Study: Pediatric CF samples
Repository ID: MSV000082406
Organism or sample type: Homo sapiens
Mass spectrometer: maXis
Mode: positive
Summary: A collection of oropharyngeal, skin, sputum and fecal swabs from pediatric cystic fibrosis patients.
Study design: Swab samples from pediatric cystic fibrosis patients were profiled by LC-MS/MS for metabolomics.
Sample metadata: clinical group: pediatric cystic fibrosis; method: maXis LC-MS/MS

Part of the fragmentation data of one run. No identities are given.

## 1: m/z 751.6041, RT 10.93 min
Ion m/z	relative abundance
751.6032	100
749.5854	9
749.5323	4
748.6503	3
748.5840	2
748.5394	2
747.5545	3
618.5529	3
555.4228	2
465.3353	2
464.3507	2
462.2843	3
411.3578	3
355.3179	3
353.2411	3
312.2964	10
311.2913	20
311.2418	2
310.2783	7
309.2779	15
283.1722	2
263.1630	2
249.1820	2
245.0975	2
233.0685	2
208.1844	2
191.1113	2
189.1138	2
177.1243	3
175.1237	4
167.1079	3
137.1028	3
133.1057	3
127.0746	2
95.0823	2
89.0495	2

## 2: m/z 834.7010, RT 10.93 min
Ion m/z	relative abundance
834.6996	15
832.6083	6
831.6239	5
831.5694	4
830.6097	4
787.5547	4
766.5665	9
765.5724	14
764.5635	16
353.3056	6
337.1043	12
311.2863	5
310.2839	29
309.2768	100
133.0832	5

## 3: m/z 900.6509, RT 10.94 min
Ion m/z	relative abundance
899.1454	32
898.6649	67
898.1807	43
897.7305	52
897.6725	100
765.5745	31
764.5635	58
737.5048	35
680.4568	26
621.4113	46
563.3758	39
506.3464	27
447.8121	27
447.2991	33
445.2703	33
360.2511	24
349.2562	44
331.2391	28
302.2014	26
292.2213	25
291.2178	24
284.2634	28
273.1874	37
262.1993	26
244.1643	27
242.1836	35
235.1613	36
233.1761	74
215.1528	33
204.1580	27
186.1243	32
175.1336	60
157.1233	67
117.0920	57
101.0973	27
99.0783	25

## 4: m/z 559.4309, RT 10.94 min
Ion m/z	relative abundance
559.4272	11
303.1907	6
276.1636	11
275.1607	100
261.1438	11

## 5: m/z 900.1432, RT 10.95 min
Ion m/z	relative abundance
900.1430	100
898.1766	20
897.6614	67
896.7432	53
896.6435	24
795.5284	27
765.5673	20
764.5759	40
737.4856	18
732.5378	27
679.4562	27
621.4370	19
621.4046	27
563.3754	31
559.4236	18
505.3313	17
447.2924	48
349.2585	21
331.2235	39
309.2322	17
302.7139	17
302.2028	43
293.6986	17
291.2107	26
273.1871	25
262.1887	17
244.1639	32
233.1748	74
215.1520	19
206.1363	22
186.1210	40
185.1174	17
177.1137	20
175.1320	62
117.0911	49
101.0977	16

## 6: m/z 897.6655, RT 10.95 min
Ion m/z	relative abundance
897.6569	100
895.7167	48
894.7317	45
894.6823	15
893.6552	22
795.5497	32
764.5482	14
737.4995	23
679.4546	19
621.4238	21
603.4000	16
598.4773	14
583.4412	20
564.3633	18
563.3681	21
560.9250	15
500.3918	19
483.3526	15
465.3340	17
447.2919	45
407.3010	14
389.2421	22
367.2649	18
307.2620	34
302.2020	24
291.2146	62
273.1894	32
262.2006	15
244.1658	46
233.1722	54
215.1549	16
186.1257	26
175.1323	56
157.1197	41
117.0902	22
115.0735	28

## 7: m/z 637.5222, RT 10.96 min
Ion m/z	relative abundance
635.5033	100
634.5223	53
508.3662	34
385.2301	78
359.2211	31
356.2820	67
337.0915	40
325.1979	32
323.1902	39
313.1776	46
303.2262	32
284.2616	77
283.2578	63
282.2246	32
262.2495	44
257.1756	35
249.1444	35
243.0617	36
229.0846	31
224.1496	40
224.0869	50
199.1456	35
197.1174	33
195.1810	36
180.1208	35
179.1048	55
167.1045	34
165.0883	49
161.0969	58
159.1152	43
155.1085	77
149.0953	56
139.0736	40
133.0939	34
129.0894	36
95.0828	41

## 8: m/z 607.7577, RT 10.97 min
Ion m/z	relative abundance
605.4832	100
604.4584	64
563.3738	65
561.3820	26
553.3481	18
505.3295	64
447.2910	65
438.2761	19
437.7840	19
409.2767	24
389.2507	59
351.2135	30
321.1823	31
320.1938	26
309.1651	37
293.6915	19
291.1570	24
282.3226	19
263.1674	32
235.1575	20
233.2296	21
233.1748	31
209.1145	51
207.1007	35
195.1343	19
184.1107	29
175.1311	46
163.1125	29
157.1216	18
117.0899	25
115.0771	26
106.0742	22
97.0625	21

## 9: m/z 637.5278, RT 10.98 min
Ion m/z	relative abundance
637.5370	100
635.5084	18
635.4354	12
634.5040	12
634.4764	9
576.4827	3
396.2418	4
385.2360	8
383.2196	5
353.2587	5
351.2545	4
338.1732	3
331.1864	5
327.2249	4
312.2442	5
311.1747	3
279.1978	5
276.2733	4
267.1714	4
243.1432	4
229.1077	9
217.1575	4
212.1000	3
209.1152	10
195.1056	6
184.8962	5
167.1015	4
163.0778	4
152.0777	4
149.0944	4
137.0880	3
135.1206	4
134.0728	5
125.1025	5
107.0851	4
100.1104	4

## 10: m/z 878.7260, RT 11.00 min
Ion m/z	relative abundance
878.7258	25
876.6320	10
875.6637	6
875.6069	11
874.6059	5
823.5980	5
751.4647	5
698.6479	6
660.5944	5
597.4815	5
541.4166	5
463.3079	5
459.3670	5
399.2414	6
392.3399	5
389.1834	5
363.2456	6
353.3011	5
335.1767	5
327.2333	5
310.2809	24
309.2790	100
291.2607	5
279.1760	5
271.2531	6
253.1393	5
227.2369	5
219.1823	5
218.1517	6
177.1104	6
164.1151	5
158.9628	7
139.1090	5
133.0830	6
123.0796	5
97.0975	5

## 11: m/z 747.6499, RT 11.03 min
Ion m/z	relative abundance
747.6461	6
745.5306	13
744.5070	6
312.2975	6
311.2939	22
310.2815	49
309.2769	100
263.2584	6
262.2542	12
184.0713	8

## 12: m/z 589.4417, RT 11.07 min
Ion m/z	relative abundance
589.4448	43
587.5537	10
587.4307	18
586.4534	9
445.3640	4
385.3056	5
333.1970	8
319.1912	5
306.1759	32
306.1090	5
305.1715	100
303.1892	13
303.1553	7
293.1723	5
277.1428	7
263.1335	4
235.1328	4
189.1204	4
183.1020	4
147.0353	6
135.0371	4
109.0811	5
84.0834	4

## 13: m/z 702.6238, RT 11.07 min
Ion m/z	relative abundance
702.6276	4
700.5255	6
700.4724	6
699.5385	5
501.4024	5
419.2920	5
419.2321	6
418.2262	5
417.2210	21
311.2940	25
310.2813	9
309.2770	100
223.0938	7

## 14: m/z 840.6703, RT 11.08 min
Ion m/z	relative abundance
840.6667	65
838.6274	19
837.6653	27
837.6125	6
837.5598	5
836.6467	5
830.5696	7
703.5056	5
684.4572	5
657.5897	6
597.4287	5
451.3860	6
407.2361	5
365.2645	6
319.1911	6
318.1783	6
313.3030	5
312.2961	6
311.2890	5
310.2819	11
309.2788	11
259.1112	5
229.2042	6
228.2409	6
228.2039	34
227.1994	100
221.1431	7
219.1218	7
208.1377	6
191.0116	6
177.1115	8
125.0995	14
121.1005	6
105.0741	5
98.0701	6
87.0424	8

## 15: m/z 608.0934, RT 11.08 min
Ion m/z	relative abundance
606.4745	67
605.4647	68
564.3813	30
563.3763	56
545.3618	20
506.3362	18
505.3372	64
487.3283	37
467.8157	19
467.3075	20
448.2961	23
447.2924	82
445.2679	24
438.2868	32
429.2858	23
411.3585	26
409.2725	20
389.2534	100
331.2113	24
320.1881	32
319.1905	32
291.2164	41
251.1766	18
233.1758	64
233.1086	20
227.1936	21
215.1637	26
211.0933	38
209.1116	30
186.1197	19
185.1185	24
183.0993	22
175.1322	50
157.1237	44
133.1026	17
117.0936	57

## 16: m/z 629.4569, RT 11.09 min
Ion m/z	relative abundance
629.4579	69
627.5214	10
627.4634	47
563.3647	7
373.2244	17
371.2573	23
355.0686	9
354.9903	8
347.2161	34
346.2139	15
345.2017	50
344.9045	7
343.2251	7
343.1777	9
322.2681	10
320.1938	7
319.2260	8
319.1864	41
317.1767	17
309.2776	26
309.2368	7
307.2669	9
305.2446	13
283.2609	100
279.2373	7
265.1857	9
250.1069	9
233.0751	83
225.1469	7
193.1374	7
177.1233	10
175.2076	8
161.1307	8
159.0778	7
151.1102	12
101.0610	7

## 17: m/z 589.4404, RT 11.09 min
Ion m/z	relative abundance
589.4449	53
587.5520	45
587.4703	15
587.4257	31
586.5995	7
526.0290	7
519.4383	8
519.4186	7
458.2946	9
449.3492	8
397.2443	6
333.1827	9
331.2165	7
329.2126	7
319.1844	19
318.1761	6
317.2436	7
306.1754	26
305.1736	100
303.1924	13
284.2866	8
283.2602	13
283.0400	7
277.1364	38
252.8695	7
249.8792	8
249.1047	7
239.2094	10
236.2049	7
217.1159	15
199.1730	7
183.0982	19
167.0566	7
150.1058	8
147.1190	7
147.0156	7

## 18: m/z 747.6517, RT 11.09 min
Ion m/z	relative abundance
745.5236	8
311.2889	18
310.2799	20
309.2771	100
263.2509	6
184.0714	5

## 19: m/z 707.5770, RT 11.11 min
Ion m/z	relative abundance
707.5779	100
705.6232	2
705.5694	5
705.4899	8
704.5153	4
643.4489	2
642.4637	2
621.4348	3
509.4064	3
496.3163	2
419.2339	2
397.2195	3
377.2434	2
365.1332	9
319.2295	2
312.2943	3
311.2936	21
310.2794	9
309.2741	10
301.0766	2
296.2659	2
273.2365	2
264.2426	2
239.1532	3
233.1741	5
228.2044	3
227.1999	8
225.1122	2
191.1030	2
170.0575	2
160.1837	3
153.0921	3
151.1108	4
123.0396	3
113.0579	2
100.1160	3

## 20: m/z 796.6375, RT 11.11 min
Ion m/z	relative abundance
796.6346	73
794.6417	6
794.5396	5
793.6849	5
793.5764	6
793.5382	5
598.4186	5
367.2035	5
313.3036	5
312.2964	6
311.2949	13
310.2827	15
289.1316	6
280.1729	4
228.2034	19
227.1997	100
223.0909	5
217.1014	5
165.1245	5

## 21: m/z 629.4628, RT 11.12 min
Ion m/z	relative abundance
629.4600	48
627.4550	17
627.2707	8
626.5242	6
609.4034	6
373.2314	16
371.2540	10
347.2190	9
345.2024	18
343.1854	14
319.1893	23
317.1768	16
309.2779	9
307.2632	10
301.1711	8
283.2610	85
279.2235	6
271.2817	7
265.1862	7
261.2562	10
234.0788	19
233.0737	100
225.1467	6
209.1165	6
203.0988	6
195.1227	6
195.0967	10
187.1114	6
174.1403	7
161.1338	13
149.0936	6
147.1183	8
135.1177	9
130.0680	6
125.0602	6
109.0991	17

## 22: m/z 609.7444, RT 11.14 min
Ion m/z	relative abundance
609.7430	100
607.5125	23
607.4727	27
584.4022	8
583.4025	9
564.3729	8
563.3748	17
561.3662	7
505.3321	16
503.3210	7
467.3032	8
449.2887	6
447.2896	25
439.2906	9
438.2832	19
437.2711	8
409.7670	8
409.2687	9
389.2498	30
380.2456	7
337.1053	7
331.2126	11
313.1974	10
296.1905	8
277.1804	16
233.1739	23
211.0918	18
210.1117	7
186.1233	16
183.1004	13
175.1320	7
157.1203	8
117.0920	14

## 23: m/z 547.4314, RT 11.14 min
Ion m/z	relative abundance
547.4344	40
545.4111	28
290.1873	4
283.2546	7
261.1431	9
241.1781	5
236.1342	18
235.1299	100
234.1281	6
233.1097	31
223.1281	8
218.1939	5
217.1154	7
204.1115	5
199.1648	5
193.1218	4
155.0326	4
151.1075	4
149.0628	5
95.0839	5

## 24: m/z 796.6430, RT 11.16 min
Ion m/z	relative abundance
796.6382	69
793.5406	6
601.4954	6
311.2873	14
310.2927	7
285.1849	4
229.2027	5
228.2443	4
228.2044	11
227.2008	100
193.1189	5
184.0753	5

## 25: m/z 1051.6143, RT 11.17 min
Ion m/z	relative abundance
1051.6185	100
1049.8398	3
1049.7158	5
1049.6031	14
1048.7030	3
956.5602	3
782.4087	4
780.5801	4
733.4666	4
639.2224	3
584.1772	6
565.1462	5
563.4223	3
539.2744	4
509.0845	6
471.0341	4
468.2663	5
455.0374	3
454.0240	4
407.0320	4
371.2367	3
368.0605	3
362.0221	4
335.0421	4
320.8715	4
301.1694	4
295.2384	3
233.0023	3
227.1018	5
226.9517	5
207.1302	5
205.1184	4
169.1240	6
147.1131	5
123.0493	3
115.0791	5

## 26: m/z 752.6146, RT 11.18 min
Ion m/z	relative abundance
752.6116	100
750.5549	5
749.8466	3
749.6129	4
749.5325	8
726.4860	4
471.3170	4
312.2932	8
311.2939	15
310.2824	9
259.2058	3
229.1604	3
228.2022	8
227.2364	5
227.2000	75
227.1269	4
133.1014	4

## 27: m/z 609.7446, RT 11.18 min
Ion m/z	relative abundance
609.7385	100
607.5383	26
607.4785	27
606.4006	10
564.3655	9
563.3774	28
525.8495	10
506.3339	15
505.3282	18
496.3232	22
467.3152	12
458.2996	9
447.2924	27
439.2869	10
409.7596	13
409.2624	22
389.2560	12
371.2385	11
331.2124	11
313.2036	10
301.1787	14
295.1931	20
277.2038	12
277.1797	11
233.1717	22
195.0991	16
186.1276	13
183.0993	21
175.1341	11
166.0928	9
157.1259	12
117.0882	10
115.0733	9
99.0799	11

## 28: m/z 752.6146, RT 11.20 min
Ion m/z	relative abundance
752.6093	100
750.6309	4
749.6152	4
312.2956	6
311.2939	10
228.2027	13
227.1997	94
177.1125	5
133.0840	4

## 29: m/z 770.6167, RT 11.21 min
Ion m/z	relative abundance
770.6193	100
768.5993	24
767.5933	62
767.4556	5
766.6016	9
753.5296	5
725.5110	5
705.5128	6
630.4079	5
585.4444	7
488.3020	5
486.2905	6
485.2939	7
484.2621	5
467.3112	5
413.2733	5
391.2418	6
361.1936	5
354.3058	5
343.1756	5
291.2119	8
284.2632	13
283.2603	17
279.2627	6
262.2561	5
260.2342	11
227.1995	11
204.1888	6
184.0789	10
179.1801	5
168.1076	6
167.1074	5
160.1221	6
133.0818	7
107.0835	5
97.1338	5

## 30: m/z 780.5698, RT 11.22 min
Ion m/z	relative abundance
778.6110	35
778.5560	15
777.5878	30
738.5000	14
737.5070	29
725.4955	17
679.4562	45
621.4321	15
612.9100	17
563.3789	28
525.3446	12
505.3239	16
448.2961	22
447.2910	32
438.2891	15
427.3056	15
415.8060	16
409.2713	14
398.2814	13
389.2501	26
349.2550	21
313.1978	17
302.2052	30
291.2177	24
283.2612	16
273.1872	26
267.1739	15
251.1851	14
233.1732	44
215.1521	15
186.1230	24
175.1318	100
166.1287	14
157.1255	58
117.0904	50
115.0729	12

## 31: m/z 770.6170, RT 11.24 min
Ion m/z	relative abundance
770.6176	100
768.6765	4
768.5944	30
768.5320	6
767.6053	37
766.8420	5
645.4385	7
630.4429	4
611.4574	5
585.4774	5
570.5151	5
557.4270	4
529.4084	5
487.2994	7
485.2817	7
425.3111	6
412.3701	6
411.3545	5
399.3191	5
353.3302	4
301.1788	5
295.2187	4
285.2689	12
284.2703	8
283.2597	6
260.2432	5
257.1177	4
235.0949	5
233.1705	11
209.1521	5
184.0751	6
183.2196	7
183.1018	6
175.1304	7
149.1302	4
143.1159	4

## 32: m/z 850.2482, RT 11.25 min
Ion m/z	relative abundance
848.6866	10
848.6503	10
847.6592	15
847.5955	9
846.6311	19
645.4396	7
565.4116	6
503.1013	9
446.1294	7
445.1205	12
431.0836	17
430.0887	11
429.0884	55
373.0811	21
372.1034	27
371.0991	77
361.0272	9
360.0287	15
359.0274	46
357.0657	14
356.0771	28
355.0699	100
341.0164	15
323.2541	19
309.2868	8
301.0688	7
299.0613	30
298.0892	7
297.0804	10
284.2648	12
283.2649	35
226.0401	7
224.0605	6
223.0623	34
167.0526	6
159.1226	6

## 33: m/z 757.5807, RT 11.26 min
Ion m/z	relative abundance
757.5798	100
755.7683	7
755.6050	20
755.5460	21
754.6201	25
753.6085	20
680.5472	6
618.4764	9
501.2877	8
483.3640	12
471.2299	6
455.3804	6
403.2551	7
399.3209	6
334.1762	6
333.1553	6
329.2110	6
327.2971	7
323.2637	23
317.2034	6
307.1471	7
267.1582	7
228.2022	13
227.1986	38
197.1928	8
187.1512	7
184.0771	15
183.1405	6
178.0249	7
149.0945	7
133.0992	6
125.0688	7
124.0852	6
123.1151	7
121.1006	15
107.0878	6

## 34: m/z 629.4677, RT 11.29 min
Ion m/z	relative abundance
629.4764	26
627.4672	13
627.4399	10
626.5248	5
626.4816	9
563.3818	5
527.4114	5
525.3511	11
505.2810	4
448.3026	6
429.2907	5
411.3587	5
389.2452	10
371.2451	9
346.2094	12
345.1975	14
337.1039	5
319.2225	9
319.1798	9
317.2021	8
317.1761	13
316.1611	6
315.1556	22
309.2888	7
308.2691	7
307.2592	24
284.2656	13
283.2604	100
280.2423	5
263.2341	6
234.0768	6
233.0754	10
165.1660	5
115.0738	6
105.0697	5
91.0535	5

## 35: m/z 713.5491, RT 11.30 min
Ion m/z	relative abundance
713.5538	100
711.5959	8
711.5134	19
711.4609	4
710.5973	14
709.5863	15
644.4774	3
591.4163	3
565.3959	3
564.3723	4
446.2727	3
429.2635	5
427.2700	7
425.3124	3
401.2377	5
389.2578	3
323.2511	13
307.2617	6
295.1160	4
277.1509	3
275.2755	3
246.2312	3
245.2303	4
228.1962	3
227.2021	6
215.0904	3
209.1659	4
175.1279	3
156.1136	5
143.0809	5
133.1060	4
133.0838	3
129.0903	3
121.0628	3
117.0934	4
115.0742	4

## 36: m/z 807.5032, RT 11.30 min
Ion m/z	relative abundance
805.6533	10
805.5712	6
804.5699	13
749.5654	4
599.4296	4
495.3872	9
494.3897	25
493.3854	100
338.1030	5
337.1553	4
337.1008	33
324.2585	8
323.2588	6
315.2915	5
309.2788	8
307.2628	9
283.2607	39
277.2105	6
263.1579	4
133.0971	4

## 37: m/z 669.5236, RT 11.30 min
Ion m/z	relative abundance
669.5226	100
667.5079	18
666.5643	26
585.4034	4
500.3782	4
485.3813	5
389.2303	10
387.2487	16
387.2102	7
385.2343	21
383.2119	8
365.1354	5
362.9283	4
357.2337	5
323.2566	13
319.1881	5
319.1324	5
235.1365	4
228.2023	9
227.1978	6
226.1803	4
225.1482	4
214.1278	4
213.1252	4
211.1705	4
199.2018	4
198.0708	4
183.0963	4
175.1524	5
175.1119	5
161.1378	8
147.0892	4
117.0804	5
111.0819	4
107.0829	9
105.0715	5

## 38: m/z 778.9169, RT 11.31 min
Ion m/z	relative abundance
776.6513	17
776.5357	24
775.5488	30
680.4742	18
679.4647	37
677.4474	25
672.4920	16
622.4034	18
621.4177	19
577.4375	18
563.3778	35
523.3942	21
497.3329	18
467.3039	17
447.2950	28
409.2689	28
389.2615	25
380.2440	19
313.1971	16
299.0565	17
291.2169	26
283.2628	20
273.1819	18
244.1688	16
234.1760	22
233.2048	16
233.1707	59
215.1630	21
186.1199	18
175.1325	37
158.1222	18
157.1215	33
117.0901	100
115.0724	23
101.1027	16
97.0651	18

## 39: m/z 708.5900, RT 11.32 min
Ion m/z	relative abundance
708.5812	51
706.5240	5
705.5074	5
365.1339	8
312.2986	4
311.2948	8
228.2014	11
227.1995	100

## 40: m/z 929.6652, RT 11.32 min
Ion m/z	relative abundance
927.6629	100
927.1869	80
926.7114	81
926.6848	77
925.6122	29
919.1927	31
853.5737	30
795.5553	48
793.5375	36
738.5087	45
732.5440	31
715.5071	30
679.4669	31
623.4341	36
564.4056	28
447.3224	37
331.2325	33
302.2098	48
301.2020	27
291.2120	40
273.1779	32
270.7112	48
264.1811	48
261.7070	29
233.1739	83
215.1602	33
215.1403	28
185.1129	28
177.1366	28
176.1372	34
175.1312	92
158.1282	43
157.1238	41
117.0890	54
115.0767	60
101.0935	37
